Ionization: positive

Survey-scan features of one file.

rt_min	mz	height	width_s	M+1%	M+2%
16.42	397.339	6.8e1	6	-	-
16.42	679.565	6.2e1	5	-	-
16.42	382.325	5.0e1	9	-	-
16.42	428.394	4.8e1	4	-	-
16.43	435.358	1.7e2	91	-	-
16.43	443.334	1.1e2	3	-	-
16.43	703.548	8.2e1	3	-	-
16.43	434.353	7.6e1	5	-	-
16.43	420.347	6.1e1	11	-	-
16.43	149.021	5.1e1	31	-	-
16.43	509.363	4.6e1	3	-	-
16.43	351.269	4.2e1	7	-	-
16.43	432.340	3.7e1	4	-	-
16.44	542.427	1.5e2	5	-	-
16.44	452.392	1.2e2	33	-	-
16.44	436.370	1.2e2	12	-	-
16.44	425.372	1.2e2	3	-	-
16.44	833.623	1.0e2	3	70	-
16.44	728.594	6.9e1	4	-	-
16.44	702.664	5.0e1	2	-	-
16.44	395.331	4.8e1	11	-	-
16.45	437.367	1.4e2	3	-	-
16.45	837.585	1.4e2	8	56	-
16.45	598.500	1.1e2	6	-	-
16.45	659.522	1.1e2	10	-	-
16.45	419.338	9.6e1	3	-	-
16.45	742.620	7.9e1	6	-	-
16.45	533.363	7.1e1	2	-	-
16.45	387.265	5.1e1	8	-	-
16.45	383.322	3.8e1	5	-	-
16.46	601.499	1.7e2	5	-	-
16.46	615.493	1.5e2	2	-	-
16.46	686.573	1.5e2	6	-	-
16.46	558.470	1.2e2	14	-	-
16.46	655.546	1.1e2	11	-	-
16.46	627.509	1.1e2	3	-	-
16.46	514.413	7.8e1	3	-	-
16.46	426.388	7.6e1	17	-	-
16.46	839.611	4.5e1	6	-	-
16.46	609.550	1.6e2	5	-	-
